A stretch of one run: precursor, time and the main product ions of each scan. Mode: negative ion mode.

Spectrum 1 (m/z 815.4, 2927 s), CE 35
        mass       Height
       329.4           21
       473.1           41
       491.4           85
       563.0           13
       631.3           16
       635.4           85
       653.4          100
       725.9           14
       727.5           72
       784.3           39
       793.4           54
       796.5           15
       797.5           92
       798.5           18

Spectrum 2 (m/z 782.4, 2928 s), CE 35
        mass       Height
       369.3           17
       408.5           10
       429.2           21
       448.4           10
       465.4           31
       500.4           53
       539.5           11
       597.3           11
       599.3           44
       608.4           15
       618.4          100
       738.4           10
       764.4           41
       767.7           20

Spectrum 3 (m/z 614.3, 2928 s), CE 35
        mass       Height
       483.4            5
       526.4            1
       554.4          100

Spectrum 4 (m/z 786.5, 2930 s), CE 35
        mass       Height
       279.3            2
       281.3            4
       283.4            4
       415.4            3
       417.3            7
       419.4           11
       435.3            2
       437.3            2
       699.5          100

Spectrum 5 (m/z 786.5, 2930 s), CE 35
        mass       Height
       279.1            2
       281.3            3
       282.6            1
       283.4            4
       415.3            7
       416.4            1
       417.4            5
       419.3           12
       420.3            4
       437.3            3
       699.5          100
       700.5           59
       757.2            2
       772.7            2

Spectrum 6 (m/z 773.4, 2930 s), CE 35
        mass       Height
       350.2            9
       405.1           29
       465.2           11
       473.5            8
       593.2           11
       631.6           14
       654.6            7
       685.7            9
       705.5            8
       713.0            9
       729.2          100
       731.1           27
       741.0           28
       757.8           28

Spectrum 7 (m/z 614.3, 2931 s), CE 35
        mass       Height
       483.4            8
       526.4            1
       550.2            1
       554.3          100
       555.0            3
       555.7            1
       568.4            2
       583.5            1

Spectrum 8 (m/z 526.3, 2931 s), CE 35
        mass       Height
       153.0            2
       196.0            1
       211.1            3
       229.2            4
       293.3            2
       329.3          100
       368.1            2
       452.3           12
       453.4            2
       465.3            2
       508.3            4
       509.4            1

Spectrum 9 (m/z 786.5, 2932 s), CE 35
        mass       Height
       280.8            3
       281.6            3
       283.3            8
       284.3            2
       415.2            8
       416.3            3
       417.3           10
       419.3           16
       420.3            6
       435.4            3
       437.5            4
       438.5            4
       699.4          100
       700.5           77

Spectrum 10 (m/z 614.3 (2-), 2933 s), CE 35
        mass       Height
       407.4            1
       483.4            9
       554.3          100
       568.3            3
       595.9            1

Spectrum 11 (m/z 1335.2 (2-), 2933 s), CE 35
        mass       Height
      1210.0            5
      1223.2            4
      1232.1           21
      1246.1           12
      1252.7            7
      1254.2            8
      1268.1          100
      1282.6            3
      1290.0           43
      1305.2            4
      1310.7            3
      1313.2           18
      1317.6            6
      1961.5           18

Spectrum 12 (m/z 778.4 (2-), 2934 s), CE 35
        mass       Height
       712.5            2
       725.4            4
       734.7            3
       738.9            5
       741.5            1
       747.4           14
       748.0            9
       756.6          100
       760.9            1

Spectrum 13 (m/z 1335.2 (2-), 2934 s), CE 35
        mass       Height
      1210.4            5
      1232.6           23
      1246.7           17
      1254.3           13
      1261.3            8
      1268.5          100
      1274.3            4
      1283.5           14
      1286.0            4
      1290.5           44
      1305.0            9
      1313.5           15
      1315.2            3
      1938.7            5

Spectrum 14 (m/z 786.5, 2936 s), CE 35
        mass       Height
       279.3            2
       281.2            2
       283.4            7
       415.3            2
       416.6            3
       417.4            8
       418.4            3
       419.3           12
       420.3            8
       435.3            2
       437.3            5
       698.9            3
       699.5           98
       700.5          100

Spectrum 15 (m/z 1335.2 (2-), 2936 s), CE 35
        mass       Height
      1210.0            5
      1231.3            8
      1232.0           33
      1246.1           42
      1254.0           13
      1261.1           10
      1268.1          100
      1274.1           12
      1283.0            6
      1290.0           56
      1304.3            6
      1304.9            4
      1308.5            4
      1313.1           23

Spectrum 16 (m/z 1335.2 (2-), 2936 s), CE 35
        mass       Height
      1246.9            1
      1253.0            2
      1281.9            2
      1289.9            1
      1290.8            3
      1963.1          100
      1967.4            1
      1998.7            6

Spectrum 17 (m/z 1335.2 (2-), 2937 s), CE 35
        mass       Height
      1210.7            4
      1232.7           23
      1246.6           23
      1254.4            5
      1259.6            2
      1268.6          100
      1274.8            4
      1283.3            5
      1290.5           53
      1291.4            3
      1304.6           14
      1305.6            3
      1313.6            9
      1994.9           49

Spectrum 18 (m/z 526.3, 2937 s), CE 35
        mass       Height
       152.9            2
       171.1            2
       211.2            3
       212.1            3
       229.2            5
       329.3          100
       330.3           67
       368.2            3
       431.2            2
       452.4           18
       453.4            7
       465.2            2
       466.4            2
       509.3            4

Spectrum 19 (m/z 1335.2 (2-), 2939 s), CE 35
        mass       Height
      1232.0           14
      1232.7            4
      1246.0           25
      1253.2            5
      1254.0           18
      1268.1          100
      1274.3            3
      1283.2            4
      1283.8            4
      1290.0           53
      1296.0            3
      1304.1           10
      1305.1           10
      1313.1           17

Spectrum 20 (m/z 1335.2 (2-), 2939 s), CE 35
        mass       Height
      1210.7            4
      1232.6           29
      1246.5           26
      1252.4            9
      1253.7            6
      1254.5           20
      1268.0           11
      1268.6          100
      1274.6            6
      1283.5           12
      1290.5           61
      1296.4            2
      1313.4           16
      1990.0           37

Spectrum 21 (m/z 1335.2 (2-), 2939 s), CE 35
        mass       Height
      1143.3           43
      1206.7           17
      1208.4           18
      1244.5           12
      1253.1           11
      1292.7            8
      1294.8            9
      1302.5           19
      1312.9           26
      1316.5           10
      1382.2            9
      1936.5          100
      1985.5           94
      1987.0           11

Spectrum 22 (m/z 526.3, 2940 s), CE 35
        mass       Height
       153.0            4
       196.1            1
       211.2            2
       229.2            6
       329.3          100
       330.4           39
       368.1            2
       452.3           13
       453.3            6
       465.1            3
       466.2            2
       481.4            1
       483.2            2
       509.4            2

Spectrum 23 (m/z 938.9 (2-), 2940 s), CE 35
        mass       Height
       708.1            5
       738.3            5
       738.9            7
       786.1            9
       787.3            5
       885.7            5
       886.7            5
       908.2          100
       909.0            9
       917.1           19
       921.4           11
       930.1           10
      1073.4            5
      1074.6            5

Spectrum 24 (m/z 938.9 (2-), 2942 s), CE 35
        mass       Height
       399.3            5
       645.9            5
       707.9            5
       729.8            3
       747.9           19
       786.0            6
       787.0            7
       857.3            4
       864.0            4
       895.6            3
       908.2          100
       916.9           35
       921.5           25
      1073.4           10

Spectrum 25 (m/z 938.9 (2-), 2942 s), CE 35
        mass       Height
       716.4            8
       730.3            7
       738.4           17
       786.3           27
       787.3            7
       886.2           22
       908.0          100
       908.6           97
       917.1           33
       917.9            8
       921.7           14
       929.9            9
      1073.5           21
      1074.5            7

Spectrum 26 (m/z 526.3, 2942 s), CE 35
        mass       Height
       153.0            3
       196.1            2
       211.1            2
       212.3            2
       214.1            2
       229.2            4
       293.4            2
       329.3          100
       330.3           42
       368.2            2
       452.3           11
       453.3            5
       465.2            2
       509.0            2

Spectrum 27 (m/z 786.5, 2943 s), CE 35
        mass       Height
       281.4            5
       284.4            4
       417.3            6
       418.4            6
       419.3            9
       420.5            9
       437.3            4
       699.9           44
       700.6          100
       701.5           32
       744.4           14
       745.5            3
       757.8            4
       767.0            4

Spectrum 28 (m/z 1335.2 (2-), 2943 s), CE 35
        mass       Height
      1238.2           41
      1268.1           39
      1275.7           34
      1281.6           23
      1284.3           48
      1289.4          100
      1290.4           31
      1294.4           22
      1304.7           32
      1311.9           66
      1957.5           37
      1974.3           28
      1996.6           24
      1999.8           65

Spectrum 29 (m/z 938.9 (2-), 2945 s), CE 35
        mass       Height
       716.3            8
       717.1            6
       738.3            5
       786.2           14
       787.2            6
       886.2            9
       908.2          100
       909.0           19
       917.1           17
       917.7           17
       921.5           12
       930.1            9
      1073.5           10
      1074.5            7

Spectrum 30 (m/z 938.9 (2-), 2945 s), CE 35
        mass       Height
       686.1            4
       716.5            8
       738.6            7
       742.3            6
       786.2           12
       885.9            9
       886.6            4
       899.0            5
       908.1          100
       916.7            9
       917.4            9
       921.3            8
      1073.4            5
      1477.4            3

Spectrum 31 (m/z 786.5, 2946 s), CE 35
        mass       Height
       281.1            4
       284.2            4
       416.1            4
       417.3            6
       418.5            9
       419.3            8
       420.3            7
       421.3            8
       699.6           23
       700.5          100
       701.5           77
       744.4           30
       770.6            7
       773.2            3

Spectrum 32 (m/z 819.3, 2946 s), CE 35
        mass       Height
       419.3            3
       485.3           11
       497.3            6
       515.2           18
       516.4            4
       546.4            7
       625.4            4
       656.8            4
       713.4            6
       731.6            4
       789.3          100
       790.1            3
       800.4           13
       801.5           39

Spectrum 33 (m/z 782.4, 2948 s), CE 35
        mass       Height
       337.3           11
       408.3           30
       429.4           36
       448.3           19
       465.5           33
       500.4           91
       539.6           22
       561.4           27
       596.4           25
       599.4           54
       618.4           84
       737.3           12
       738.6           24
       764.5          100

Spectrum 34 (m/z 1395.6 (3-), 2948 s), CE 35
        mass       Height
      1070.7           43
      1096.5           63
      1274.0           61
      1280.9           88
      1297.0           73
      1306.7           40
      1331.9           56
      1350.8           85
      1355.1           32
      1360.2           40
      1364.2           44
      1372.7          100
      1377.1           40
      1879.1           42

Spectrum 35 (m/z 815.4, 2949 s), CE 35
        mass       Height
       293.3           14
       311.4           19
       329.3           38
       473.5           46
       491.4           61
       635.4           79
       653.5           81
       654.2           11
       727.4           48
       728.6           17
       770.8           19
       794.1           14
       797.4          100
       798.5            9

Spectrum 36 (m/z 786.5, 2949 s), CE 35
        mass       Height
       281.4            3
       283.4            4
       417.3            3
       418.4            6
       419.3            7
       420.2            6
       436.4            4
       699.5           18
       700.5          100
       701.5           49
       744.0            4
       757.9            4
       766.3            2
       770.4           10

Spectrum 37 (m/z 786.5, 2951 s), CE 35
        mass       Height
       279.3            2
       281.3            4
       283.4            5
       415.3            3
       417.2            9
       419.4           12
       435.4            1
       437.4            4
       699.5          100

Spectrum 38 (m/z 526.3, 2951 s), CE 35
        mass       Height
       171.1            2
       311.3            2
       329.3          100
       330.2            2
       452.4            3
       465.3            5
       482.7            1
       508.3            2

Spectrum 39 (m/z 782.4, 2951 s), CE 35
        mass       Height
       241.2           16
       369.4           32
       408.3           37
       429.4           52
       465.4           41
       482.9           15
       500.3           98
       539.6           27
       596.6           30
       599.3           69
       618.4          100
       738.3           37
       763.8           18
       764.5           98

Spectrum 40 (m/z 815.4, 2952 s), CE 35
        mass       Height
       293.4            8
       329.2           27
       473.4           43
       491.4           51
       492.4           20
       617.5            9
       635.5           53
       653.4           50
       727.5           19
       728.6           10
       730.1           10
       792.5           14
       797.4          100
       798.4            9

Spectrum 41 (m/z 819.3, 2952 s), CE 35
        mass       Height
       427.2            3
       428.5            2
       474.3            2
       485.3           12
       496.7            4
       497.5            7
       515.3           22
       755.9            2
       775.7            4
       787.1            2
       789.3          100
       790.3            2
       800.4            7
       801.4           25

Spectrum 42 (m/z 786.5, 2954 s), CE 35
        mass       Height
       279.2            3
       281.2            4
       283.4            4
       415.2            4
       417.2            7
       419.2           13
       437.3            3
       699.4          100

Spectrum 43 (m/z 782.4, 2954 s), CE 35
        mass       Height
       369.4           17
       408.3           36
       429.3           35
       465.3           32
       500.3           63
       552.5           21
       561.5           27
       596.4           16
       597.3           15
       599.5          100
       608.6           17
       618.4           52
       738.5           23
       764.4           72

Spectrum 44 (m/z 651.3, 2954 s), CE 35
        mass       Height
       221.1           53
       227.3           19
       291.2           91
       309.3           50
       367.6           10
       408.2           12
       457.3           11
       489.3           46
       571.5           10
       575.2           12
       607.2           58
       615.1           11
       628.9           11
       633.2          100

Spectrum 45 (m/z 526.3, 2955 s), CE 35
        mass       Height
       171.1            3
       214.2            1
       229.1            1
       293.3            1
       311.2            2
       329.3          100
       452.7            2
       465.4            2
       466.3            1
       480.4            1
       482.3            3
       496.4            1
       497.2            1
       508.1            4

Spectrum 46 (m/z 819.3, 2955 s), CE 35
        mass       Height
       485.4           13
       486.4            3
       497.2            8
       515.3           20
       551.4            3
       577.3            3
       648.4            3
       678.3            4
       728.7            4
       732.4            5
       779.5            4
       789.4          100
       801.3           30
       803.9            5

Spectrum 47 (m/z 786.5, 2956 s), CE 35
        mass       Height
       279.2            2
       281.3            5
       283.3            4
       415.3            4
       417.2            6
       419.3           15
       437.4            4
       699.4          100
       742.5            1

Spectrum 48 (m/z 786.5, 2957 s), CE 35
        mass       Height
       279.2            3
       281.3            5
       283.5           10
       284.5            2
       415.3            4
       417.4            8
       418.5            6
       419.4           12
       420.4            7
       437.2            4
       438.4            3
       699.4           91
       700.4          100
       762.9            3

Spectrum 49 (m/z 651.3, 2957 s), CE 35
        mass       Height
       221.1           50
       262.8           10
       291.2          100
       309.3           27
       471.3           13
       489.4           30
       490.3            7
       578.6           11
       583.2            6
       607.4           35
       615.3           14
       630.4           12
       631.2            7
       633.4           65

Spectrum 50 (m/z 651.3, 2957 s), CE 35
        mass       Height
       273.2           16
       329.4           95
       455.2           15
       473.4           32
       491.3           48
       509.1           33
       557.1           22
       563.3           38
       593.1           63
       609.3           43
       617.5           14
       635.3          100
       643.6           18
       644.5           22

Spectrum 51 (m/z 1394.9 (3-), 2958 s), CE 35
        mass       Height
      1058.3            1
      1166.3            1
      1248.4            1
      1324.8            3
      1335.3            3
      1351.6            2
      1365.9            2
      1373.2            4
      1374.8            2
      1722.1            1
      1927.5            4
      1969.7            4
      1973.2            9
      1977.8          100

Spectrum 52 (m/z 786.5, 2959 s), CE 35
        mass       Height
       279.3            3
       281.3            5
       283.3            7
       284.2            4
       415.4            2
       417.2           11
       418.4            7
       419.3           18
       420.4            6
       434.9            1
       437.3            4
       438.3            2
       699.5          100
       700.4           82

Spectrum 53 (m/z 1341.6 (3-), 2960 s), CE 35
        mass       Height
       582.1            9
      1074.8           18
      1121.6           18
      1223.2            8
      1251.1            9
      1286.9           22
      1296.6            7
      1298.2           34
      1319.1           25
      1322.5            7
      1393.9           18
      1428.2           11
      1870.0           15
      1998.5          100

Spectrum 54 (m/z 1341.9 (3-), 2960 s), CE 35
        mass       Height
       835.6           19
      1030.6           18
      1166.0           24
      1250.7           26
      1260.1           16
      1296.0           42
      1297.8           47
      1311.7           41
      1314.7           26
      1319.3          100
      1323.3           34
      1350.2           30
      1360.7           30
      1945.1           18

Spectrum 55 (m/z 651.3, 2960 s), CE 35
        mass       Height
       221.2           67
       273.2           74
       291.2          100
       305.2           40
       489.6           54

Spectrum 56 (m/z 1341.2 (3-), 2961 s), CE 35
        mass       Height
       630.6           10
       985.5           16
      1160.7           45
      1242.3           12
      1281.0          100
      1295.9           42
      1296.6            7
      1323.0           18
      1481.9           56
      1942.9           10
      1956.2            7
      1957.3           15
      1959.2           47
      1988.0           12

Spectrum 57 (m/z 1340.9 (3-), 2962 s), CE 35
        mass       Height
       979.0           33
      1126.6           61
      1157.1           72
      1253.6           20
      1273.8           35
      1280.9           35
      1297.2           27
      1300.6           26
      1311.8           22
      1316.5          100
      1323.7           34
      1936.2           20
      1979.0           20
      1983.3           19

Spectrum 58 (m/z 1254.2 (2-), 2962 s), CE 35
        mass       Height
      1210.2           40
      1232.1          100

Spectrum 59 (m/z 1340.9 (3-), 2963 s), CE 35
        mass       Height
       694.4           38
       883.8           45
       957.1           46
      1000.8           31
      1154.0           73
      1183.9           70
      1213.9           64
      1287.2           41
      1315.1           43
      1320.2           37
      1323.5           33
      1982.3           52
      1991.7          100
      1999.5           53

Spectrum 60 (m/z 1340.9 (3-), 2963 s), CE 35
        mass       Height
       943.4           44
       987.6           80
      1134.2           31
      1157.2          100
      1225.6           48
      1292.2           49
      1307.7           30
      1318.5           31
      1922.1           20
      1940.9           35
      1961.5           43
      1972.0           73
      1973.2           34
      1974.7           35

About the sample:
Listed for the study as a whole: food metagenome, blank sample
Instrument: LTQ-FT (Thermo Fisher Scientific)
This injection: food: Bread; organism: food metagenome
Data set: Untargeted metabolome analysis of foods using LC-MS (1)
